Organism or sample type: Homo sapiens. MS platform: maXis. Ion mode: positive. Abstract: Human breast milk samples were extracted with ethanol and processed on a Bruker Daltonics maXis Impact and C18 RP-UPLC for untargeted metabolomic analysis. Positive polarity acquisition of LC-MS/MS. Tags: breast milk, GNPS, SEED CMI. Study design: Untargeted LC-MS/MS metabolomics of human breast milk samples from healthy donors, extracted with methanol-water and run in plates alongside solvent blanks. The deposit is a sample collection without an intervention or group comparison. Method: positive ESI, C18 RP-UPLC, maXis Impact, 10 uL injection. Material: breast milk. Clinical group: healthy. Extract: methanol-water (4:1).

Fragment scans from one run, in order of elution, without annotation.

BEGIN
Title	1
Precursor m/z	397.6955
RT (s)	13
118.9991  0.08
136.0616  0.07
143.0164  0.07
151.0131  0.12
152.0149  0.10
155.0123  0.13
160.0132  0.13
164.0119  0.09
169.0082  0.08
172.0138  0.26
173.0165  0.08
178.0115  0.12
181.0170  0.30
190.0227  0.23
191.0206  0.07
193.0175  0.21
196.0246  0.14
202.0246  0.14
208.0264  0.14
209.0296  0.07
211.0259  0.13
212.2708  0.07
223.0303  0.20
232.0350  0.10
250.0939  0.08
253.0391  1.00
254.0394  0.39
306.0795  0.07
END

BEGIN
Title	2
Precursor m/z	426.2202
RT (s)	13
158.9949  0.27
161.0263  0.20
170.9968  0.23
174.0453  0.37
177.0069  0.14
179.0216  0.14
183.0473  0.12
187.0461  0.19
189.0089  0.31
195.0179  0.14
197.0277  0.11
201.0073  0.19
203.0397  0.20
213.0065  0.10
215.0375  0.13
219.0155  0.36
237.0275  0.28
245.0493  0.67
261.0290  0.71
262.0352  0.10
263.0594  0.47
264.0635  0.19
279.0397  1.00
280.0410  0.11
305.0699  0.26
347.0854  0.11
365.0919  0.15
377.0953  0.13
END

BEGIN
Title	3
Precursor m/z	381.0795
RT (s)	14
187.0261  0.02
255.0345  0.01
381.0793  1.00
END

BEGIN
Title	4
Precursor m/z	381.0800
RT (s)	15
182.9961  0.03
185.0263  0.02
381.0796  1.00
END

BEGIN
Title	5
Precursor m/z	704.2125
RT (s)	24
145.0491  0.05
163.0602  0.16
325.1137  0.06
353.0920  0.05
362.0964  0.31
365.1054  1.00
366.1098  0.06
END

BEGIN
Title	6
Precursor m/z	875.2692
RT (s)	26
362.0968  1.00
363.0996  0.06
533.1545  0.10
533.6569  0.06
END

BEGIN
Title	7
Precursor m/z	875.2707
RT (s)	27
362.0970  1.00
363.1011  0.08
533.1525  0.11
533.6573  0.04
END

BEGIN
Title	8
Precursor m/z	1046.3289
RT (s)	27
325.1122  0.05
343.1219  0.04
362.0972  1.00
363.1024  0.07
365.1056  0.15
533.1530  0.40
533.6558  0.16
END

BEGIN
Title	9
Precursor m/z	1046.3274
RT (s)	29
325.1144  0.05
343.1219  0.04
362.0962  1.00
363.0990  0.07
365.1044  0.13
533.1565  0.37
533.6569  0.19
534.1607  0.06
END

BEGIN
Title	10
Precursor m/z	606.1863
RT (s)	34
91.0384  0.04
109.0316  0.05
158.9996  0.04
182.0397  0.04
191.0372  0.13
193.0383  0.04
200.0446  0.13
242.0585  0.04
243.0569  0.05
248.0505  0.04
255.0602  0.04
261.0247  0.07
263.0631  0.09
264.0680  0.10
266.0619  0.04
272.0709  0.28
281.0750  0.04
321.0513  0.21
344.0836  0.05
353.0947  0.18
355.0901  0.05
362.0970  1.00
364.0914  0.05
365.1068  0.09
426.1145  0.08
435.1263  0.17
436.1320  0.05
END

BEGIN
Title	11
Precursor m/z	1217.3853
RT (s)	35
325.1116  0.13
343.1221  0.08
360.1566  0.04
362.0963  1.00
363.1007  0.10
365.1078  0.08
366.1125  0.05
533.1557  0.98
533.6597  0.25
534.1537  0.14
704.2017  0.10
704.7127  0.08
END

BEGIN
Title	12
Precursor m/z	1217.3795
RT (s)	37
325.1121  0.08
343.1289  0.07
360.1558  0.05
362.0969  1.00
363.0959  0.11
365.0985  0.17
533.1529  0.89
533.6585  0.24
534.1599  0.10
535.1525  0.04
704.2111  0.14
704.7144  0.10
708.2240  0.04
877.2997  0.04
END

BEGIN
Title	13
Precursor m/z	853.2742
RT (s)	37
204.0865  0.15
205.0921  0.06
365.1061  0.11
366.1400  0.07
435.1329  0.06
511.1638  1.00
512.1785  0.19
513.1760  0.07
END

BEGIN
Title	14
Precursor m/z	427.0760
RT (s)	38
98.9759  0.17
116.9850  0.06
147.9995  0.07
161.0089  0.13
168.0718  0.10
170.9972  0.40
177.0108  0.15
185.0168  0.09
185.9710  0.09
189.0060  0.14
189.0346  0.07
195.0161  0.16
201.0110  0.19
203.0184  0.11
207.0185  0.14
219.0180  0.34
236.9971  0.06
237.0312  0.15
251.0686  0.06
261.0279  1.00
262.0304  0.14
263.0267  0.07
279.0390  0.94
280.0438  0.41
281.0436  0.10
283.0361  0.10
297.0484  0.08
321.0489  0.15
END

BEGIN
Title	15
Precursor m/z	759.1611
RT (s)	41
138.0592  0.05
156.0415  0.06
245.0237  0.06
261.0294  0.25
279.0375  0.62
281.0435  0.05
297.0515  0.08
321.0492  0.53
322.0523  0.10
333.0363  0.05
351.0517  0.05
361.0210  0.06
381.0762  0.05
393.0673  0.11
417.0463  0.33
418.0553  0.05
435.0583  0.46
436.0650  0.08
437.0553  0.14
441.0828  0.06
460.0717  0.06
483.1048  1.00
484.1072  0.11
520.1644  0.05
531.1310  0.06
543.0971  0.07
603.1396  0.20
605.1863  0.05
END

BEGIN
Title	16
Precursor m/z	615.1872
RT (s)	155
301.0716  0.17
337.1044  1.00
338.1115  0.16
339.1099  0.07
END

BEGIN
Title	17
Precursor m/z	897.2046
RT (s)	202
84.0794  0.15
116.0718  0.45
129.1014  0.18
157.0967  0.13
183.1522  0.20
186.0887  0.16
187.1085  0.22
211.1456  0.22
216.1375  0.12
240.1057  0.15
240.1329  0.43
258.1476  0.20
295.1422  0.25
298.1746  0.34
309.1640  0.31
313.1471  0.20
327.1681  0.12
353.2185  0.14
370.1750  0.18
371.2323  1.00
413.2172  0.13
441.2045  0.27
442.2057  0.13
556.2754  0.24
668.3988  0.17
753.6355  0.12
882.4355  0.15
897.1967  0.16
END

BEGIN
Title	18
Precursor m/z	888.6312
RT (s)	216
120.0807  0.18
129.1018  0.13
183.1470  0.37
186.1674  0.07
211.1474  0.21
219.1110  0.08
286.1737  1.00
287.1747  0.30
287.2458  0.05
288.1904  0.05
303.0265  0.05
324.6619  0.04
444.2177  0.04
458.2200  0.05
477.2105  0.08
492.9960  0.05
511.2523  0.05
553.0272  0.05
557.8018  0.07
615.3514  0.05
687.3021  0.05
702.6763  0.05
717.6600  0.05
807.7661  0.05
862.3852  0.05
876.0054  0.04
877.3281  0.05
880.0588  0.05
END

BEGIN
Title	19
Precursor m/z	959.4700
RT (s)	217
183.1490  0.17
189.1224  0.07
211.1444  0.20
286.1773  1.00
287.1807  0.16
385.2469  0.05
858.3997  0.05
END

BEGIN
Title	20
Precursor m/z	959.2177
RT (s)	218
143.1237  0.05
183.1478  0.16
189.1214  0.04
211.1438  0.33
286.1759  1.00
287.1782  0.17
385.2427  0.05
386.2433  0.05
858.4240  0.05
858.9136  0.07
END

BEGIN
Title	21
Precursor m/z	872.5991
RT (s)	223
86.0973  0.14
102.0591  0.10
157.1342  0.34
171.0734  0.08
183.1506  0.22
187.1434  0.08
189.1223  0.14
211.1436  0.30
212.1474  0.21
240.0962  0.07
244.0923  0.27
286.1775  1.00
287.1806  0.18
385.2520  0.06
428.2125  0.11
429.2137  0.10
433.2324  0.07
450.2761  0.08
479.7631  0.07
522.2935  0.10
543.7678  0.06
634.8348  0.06
727.8312  0.07
758.8566  0.06
775.7578  0.06
826.9807  0.06
852.7020  0.06
853.4410  0.06
END

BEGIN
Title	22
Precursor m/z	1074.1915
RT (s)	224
169.1293  0.05
183.1477  0.16
189.1209  0.05
211.1431  0.20
280.1326  0.04
286.1766  1.00
287.1811  0.37
288.1848  0.05
385.2360  0.05
692.9847  0.05
698.0585  0.04
711.3108  0.04
774.6612  0.05
845.3763  0.07
846.0566  0.06
868.7276  0.07
902.7295  0.05
903.8881  0.04
939.7819  0.04
940.0983  0.07
940.4581  0.06
940.7530  0.10
978.8141  0.04
979.1360  0.06
979.4736  0.10
980.4568  0.05
END

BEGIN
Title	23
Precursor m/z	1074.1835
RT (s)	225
83.0199  0.04
183.1490  0.14
184.1497  0.04
189.1249  0.14
211.1428  0.26
285.1583  0.04
286.1765  1.00
287.1792  0.16
348.1201  0.04
366.2285  0.04
406.2412  0.05
500.3090  0.05
766.3670  0.04
766.8705  0.05
775.6716  0.04
846.3909  0.05
888.1873  0.05
896.0831  0.06
898.0609  0.04
902.0630  0.07
940.4357  0.04
978.8013  0.06
979.1169  0.08
END

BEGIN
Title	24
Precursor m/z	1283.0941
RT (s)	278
183.1496  0.57
198.1209  0.34
211.1435  0.75
217.1326  0.27
226.1186  1.00
245.1291  0.27
268.1667  0.33
282.1808  0.36
318.1465  0.24
340.1622  0.44
344.1973  0.35
410.2390  0.77
437.2231  0.30
453.2454  0.36
465.2153  0.34
473.2397  0.24
480.3215  0.36
566.3281  0.61
567.3375  0.24
578.2985  0.29
1037.5459  0.33
1038.0490  0.34
1038.5532  0.40
1135.6027  0.73
1136.1169  0.97
1136.5944  0.40
1137.1112  0.29
1242.6991  0.31
END

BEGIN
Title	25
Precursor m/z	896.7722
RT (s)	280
129.1034  0.18
136.0748  0.28
169.1348  0.23
183.1496  0.44
198.1241  0.37
211.1450  0.38
217.1355  0.23
226.1192  1.00
227.1032  0.14
233.1291  0.14
245.1283  0.29
268.1661  0.45
270.1775  0.13
318.1418  0.25
324.2250  0.15
340.1602  0.28
367.2333  0.23
410.2429  0.32
436.2579  0.17
453.2458  0.32
473.2404  0.20
480.3141  0.15
550.3088  0.13
566.3350  0.17
578.3001  0.15
692.3729  0.17
776.4688  0.16
816.6404  0.13
END

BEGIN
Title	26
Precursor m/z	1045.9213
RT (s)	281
115.0893  0.16
183.1516  0.31
197.1259  0.16
209.0887  0.17
211.1438  0.66
217.1336  0.24
226.1205  1.00
227.1051  0.18
233.1277  0.21
245.1317  0.22
268.1646  0.52
282.1792  0.22
340.1642  0.36
367.2308  0.30
410.2398  0.25
411.2521  0.18
437.2167  0.25
453.2476  0.28
465.2133  0.19
473.2342  0.38
566.3243  0.19
579.3030  0.21
584.8088  0.22
671.3850  0.18
677.4037  0.21
776.4623  0.30
889.5485  0.22
925.4853  0.21
END

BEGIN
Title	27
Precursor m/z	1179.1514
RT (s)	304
183.1481  0.20
198.1232  0.16
211.1436  0.35
226.1175  1.00
226.1534  0.10
227.1236  0.14
239.1133  0.10
260.1054  0.08
268.1664  0.09
309.1588  0.13
323.1711  0.17
324.1657  0.09
327.1631  0.09
341.1804  0.54
342.1861  0.16
436.2535  0.26
440.2500  0.12
470.2466  0.09
511.2846  0.20
596.3688  0.08
598.3010  0.12
624.3691  0.17
640.3791  0.09
721.4243  0.09
905.4835  0.15
946.5348  0.10
1059.6162  0.15
1060.6156  0.11
END

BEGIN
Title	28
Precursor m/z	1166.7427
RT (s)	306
183.1501  0.44
198.1244  0.18
211.1429  0.52
212.1448  0.15
226.1186  1.00
227.1208  0.14
257.1258  0.15
323.1716  0.38
327.1661  0.20
339.2034  0.16
354.1771  0.22
408.2615  0.15
436.2559  0.47
448.2292  0.16
470.2390  0.19
484.7851  0.20
511.2881  0.30
598.3028  0.25
624.3710  0.25
640.3754  0.31
640.8815  0.18
697.3748  0.16
753.4388  0.17
946.5369  0.16
1015.8239  0.19
1059.6184  0.18
1143.6455  0.19
1144.6471  0.14
END

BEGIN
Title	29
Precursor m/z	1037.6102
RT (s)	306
86.0973  0.12
115.0862  0.22
136.0735  0.11
169.1327  0.12
183.1496  0.42
211.1429  0.36
217.1355  0.15
226.1184  1.00
227.1065  0.12
227.1231  0.12
245.1273  0.23
268.1641  0.19
323.1711  0.24
324.2276  0.14
339.1989  0.15
340.1648  0.15
340.1876  0.12
344.1936  0.14
354.1777  0.12
367.2370  0.13
436.2545  0.29
453.2378  0.13
473.2348  0.13
578.3095  0.20
579.3087  0.11
624.3672  0.21
776.4717  0.15
862.4790  0.12
END

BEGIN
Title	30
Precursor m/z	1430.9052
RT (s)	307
86.0952  0.13
110.0727  0.18
183.1478  0.36
211.1427  0.28
226.1184  1.00
226.1562  0.22
227.1219  0.18
268.1658  0.13
282.1794  0.17
323.1687  0.44
327.1632  0.23
339.2013  0.19
408.2566  0.16
436.2531  0.39
470.2390  0.24
484.7879  0.14
485.2906  0.14
511.2853  0.31
512.2920  0.17
598.2973  0.23
624.3760  0.31
640.3784  0.18
640.8787  0.16
697.3694  0.16
784.9484  0.14
1059.6227  0.13
1143.6158  0.15
1199.0061  0.14
END

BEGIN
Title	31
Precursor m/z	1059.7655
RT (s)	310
115.0858  0.25
169.0973  0.14
169.1349  0.17
183.1484  0.47
198.1246  0.26
203.1198  0.12
211.1420  0.56
212.1487  0.13
226.1185  1.00
231.1182  0.11
233.1283  0.17
261.1221  0.14
268.1644  0.15
310.2109  0.13
323.1749  0.34
325.1877  0.17
339.1997  0.19
354.1817  0.27
408.2618  0.12
410.2413  0.13
436.2542  0.18
437.2641  0.16
453.2474  0.17
470.2441  0.12
487.2624  0.15
507.2261  0.13
598.2961  0.16
697.3784  0.14
END

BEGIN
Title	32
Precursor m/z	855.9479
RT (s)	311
136.0764  0.18
183.1485  0.46
184.1534  0.13
198.1231  0.21
211.1450  0.39
226.1183  1.00
233.1263  0.19
243.1472  0.09
245.1297  0.12
260.1015  0.10
286.1414  0.11
309.1545  0.10
323.1723  0.21
325.1815  0.11
354.1794  0.19
379.1744  0.09
399.2266  0.10
436.2550  0.18
448.2303  0.12
452.2809  0.10
453.2393  0.16
507.2212  0.16
511.2937  0.17
598.3097  0.14
624.3685  0.11
640.3840  0.15
697.3735  0.11
813.4485  0.10
END

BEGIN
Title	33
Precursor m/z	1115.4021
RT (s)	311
110.0702  0.16
136.0759  0.13
159.0938  0.11
169.1351  0.17
183.1469  0.41
184.1531  0.16
197.1277  0.18
198.1269  0.17
211.1432  0.40
226.1171  1.00
240.0946  0.11
268.1697  0.21
280.1668  0.11
318.1461  0.11
323.1723  0.21
327.1664  0.15
339.2018  0.13
354.1760  0.14
399.2231  0.28
420.2307  0.14
436.2505  0.18
453.2436  0.19
473.7729  0.17
550.3260  0.11
566.3271  0.14
697.3912  0.13
862.4707  0.13
975.5543  0.11
END

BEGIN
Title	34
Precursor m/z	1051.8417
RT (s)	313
155.1173  0.31
169.1322  0.19
183.1498  0.40
197.1278  0.28
198.1249  0.13
203.1225  0.38
211.1434  0.52
217.1324  0.12
226.1179  1.00
226.1551  0.20
227.1231  0.16
228.1344  0.12
231.1145  0.12
245.1303  0.12
323.1713  0.27
327.1666  0.17
339.2044  0.13
354.1754  0.20
436.2559  0.36
453.2440  0.15
470.2388  0.16
507.2202  0.13
511.2852  0.17
598.3000  0.16
624.3714  0.24
697.3720  0.13
836.5255  0.13
862.4739  0.12
END

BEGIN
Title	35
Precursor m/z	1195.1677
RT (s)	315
115.0880  0.21
183.1481  0.58
198.1227  0.35
211.1434  0.63
226.1193  1.00
268.1284  0.78
286.1374  0.60
309.1566  0.22
323.1740  0.29
327.1728  0.21
354.1757  0.27
371.2303  0.29
381.2153  0.45
399.2255  0.36
422.2445  0.24
436.2518  0.81
437.2577  0.26
453.2401  0.35
470.2423  0.22
487.2675  0.22
511.2841  0.54
598.2952  0.47
599.3075  0.24
624.3707  0.44
1059.6006  0.27
1060.9376  0.23
1143.6493  0.29
1144.6660  0.31
END

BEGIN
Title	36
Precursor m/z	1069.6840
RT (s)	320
115.0876  0.16
169.1334  0.19
183.1480  0.35
198.1233  0.20
211.1445  0.54
226.1185  1.00
227.1193  0.14
252.1069  0.12
257.1251  0.15
282.1819  0.13
323.1757  0.19
327.1687  0.16
339.2009  0.19
342.1853  0.16
354.1772  0.24
408.2620  0.15
436.2581  0.24
437.2566  0.16
448.2343  0.15
453.2406  0.15
487.2665  0.13
511.2858  0.21
572.3199  0.13
573.3262  0.15
598.2955  0.13
624.3680  0.19
625.3751  0.13
862.4712  0.24
END

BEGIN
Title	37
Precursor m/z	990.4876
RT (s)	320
110.0696  0.27
115.0849  0.30
120.0813  0.20
159.0951  0.19
183.1498  0.48
211.1419  0.55
212.1489  0.18
226.1178  1.00
228.1406  0.21
245.1257  0.34
268.1652  0.27
280.1609  0.20
323.1714  0.59
339.1985  0.21
344.1975  0.21
354.1769  0.25
436.2557  0.49
440.2573  0.20
453.2483  0.19
507.2165  0.29
511.2888  0.30
565.3043  0.20
572.3294  0.20
624.3744  0.25
625.3739  0.23
640.3772  0.41
873.5591  0.21
903.7487  0.19
END

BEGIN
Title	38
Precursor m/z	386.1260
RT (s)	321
98.9730  0.07
123.0021  0.08
169.0045  0.06
182.0788  0.10
187.0314  0.08
197.0340  0.06
214.0857  0.13
229.1084  1.00
229.8886  0.07
230.1136  0.49
231.1223  0.41
237.1028  0.06
247.9360  0.06
252.0083  0.07
256.8790  0.07
269.0314  0.06
277.1534  0.06
293.9066  0.06
295.0917  0.07
319.1057  0.06
358.9293  0.05
386.1271  0.59
END

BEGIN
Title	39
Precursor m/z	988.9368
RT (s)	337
181.0974  0.12
183.1472  0.50
211.1402  0.14
217.1302  0.12
226.1181  1.00
226.1576  0.14
227.1195  0.12
228.1286  0.11
245.1384  0.12
318.1477  0.16
323.1671  0.14
325.1880  0.13
327.1584  0.17
339.1662  0.13
339.2109  0.14
436.2548  0.21
572.3324  0.16
598.3134  0.16
604.3445  0.15
625.3691  0.12
626.8853  0.13
627.3005  0.12
641.3810  0.14
742.0156  0.15
889.5465  0.13
892.4969  0.12
933.5014  0.12
946.5251  0.12
END

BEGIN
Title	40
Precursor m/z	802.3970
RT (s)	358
122.0614  0.07
128.0736  0.06
170.0798  0.12
188.0951  0.11
203.0033  0.06
220.0356  0.17
226.1158  0.06
294.0797  0.07
306.0735  0.07
324.0848  0.07
333.1447  0.05
337.2734  1.00
338.2808  0.14
339.2753  0.06
373.0739  0.07
388.1046  0.06
444.8478  0.06
455.0006  0.06
478.2911  0.10
479.2953  0.06
538.2900  0.25
556.3025  0.78
557.3103  0.27
558.3144  0.14
586.3091  0.15
604.3206  0.14
785.3986  0.06
802.4040  0.10
END

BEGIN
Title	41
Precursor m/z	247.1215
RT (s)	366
98.9771  0.09
138.9693  0.10
158.1079  0.09
159.0946  0.10
187.0396  0.12
195.0701  0.08
211.0995  0.15
229.0657  0.09
229.1116  0.28
229.1570  0.09
230.1171  0.08
247.1187  1.00
END

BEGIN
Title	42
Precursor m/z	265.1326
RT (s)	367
211.0989  0.15
229.1088  0.15
230.1131  0.03
247.1220  0.50
248.1273  0.11
265.1315  1.00
END

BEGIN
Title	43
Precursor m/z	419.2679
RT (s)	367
211.1016  0.12
229.1096  0.17
247.1229  0.48
248.1245  0.06
265.1333  1.00
266.1328  0.07
283.1420  0.11
END

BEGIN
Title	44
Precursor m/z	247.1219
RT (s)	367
73.9378  0.11
88.0774  0.12
107.0591  0.09
123.1273  0.15
133.0203  0.15
133.0623  0.11
149.0173  0.11
176.0950  0.12
219.0662  0.09
229.1118  0.25
230.1081  0.14
247.1204  1.00
END

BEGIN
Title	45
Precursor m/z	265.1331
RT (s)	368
129.0215  0.03
171.0077  0.03
211.1000  0.17
212.1111  0.03
228.9922  0.04
229.1099  0.28
230.1183  0.07
245.1098  0.03
247.1211  0.71
248.1253  0.09
265.1313  1.00
END

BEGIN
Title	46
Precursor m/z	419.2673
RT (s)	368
211.0997  0.12
229.1107  0.14
247.1221  0.59
265.1325  1.00
266.1279  0.07
283.1423  0.17
353.1746  0.06
END

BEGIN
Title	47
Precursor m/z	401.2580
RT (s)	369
101.0579  0.06
139.0065  0.06
143.0069  0.05
172.1216  0.08
177.9681  0.06
191.9557  0.06
193.0154  0.06
207.8274  0.06
211.1056  0.08
218.0357  0.07
220.9342  0.06
221.9266  0.05
229.1117  0.12
241.0127  0.05
247.1234  0.54
265.1301  1.00
274.9275  0.05
282.0991  0.05
292.8727  0.05
334.9559  0.07
336.9979  0.06
339.0508  0.06
339.2152  0.06
357.1571  0.06
359.2418  0.08
375.9529  0.07
381.0152  0.07
399.3157  0.06
END

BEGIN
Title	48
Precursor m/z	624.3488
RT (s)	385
475.9938  0.04
477.9908  0.04
540.0052  0.14
558.0154  0.07
622.0283  1.00
END

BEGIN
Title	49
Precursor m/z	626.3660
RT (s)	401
124.0724  0.04
136.0735  0.04
172.0999  0.11
185.9492  0.05
234.0538  0.14
266.8886  0.06
276.0691  0.09
308.0889  0.07
339.2873  0.40
340.2918  0.05
342.0023  0.04
421.2534  0.04
477.2399  0.04
491.4976  0.04
496.4461  0.04
498.3383  0.05
535.1721  0.05
540.0078  0.04
541.0064  0.11
542.0101  0.08
542.3270  0.09
543.3308  0.05
572.3535  0.13
573.3325  0.08
602.7596  0.04
622.0107  0.06
623.0323  1.00
624.0336  0.43
END

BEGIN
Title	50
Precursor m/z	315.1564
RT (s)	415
105.0303  0.14
114.9655  0.05
126.9855  0.04
148.9604  0.07
149.0605  0.23
151.0202  0.04
175.0012  0.04
175.9910  0.05
181.0039  0.06
206.9195  0.06
210.0339  0.04
216.9548  0.05
219.1738  0.08
222.9400  0.05
239.1359  0.28
249.0744  0.07
253.0889  0.07
253.1950  0.05
254.1013  0.04
257.1425  0.26
273.1101  0.10
275.1517  1.00
276.1591  0.19
293.1647  0.47
294.1656  0.06
296.2021  0.05
309.1350  0.07
311.1775  0.09
END

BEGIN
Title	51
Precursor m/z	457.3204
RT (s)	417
239.1325  0.13
257.1440  0.23
275.1536  1.00
276.1574  0.13
277.1845  0.05
293.1633  0.48
294.1686  0.05
311.1741  0.07
END
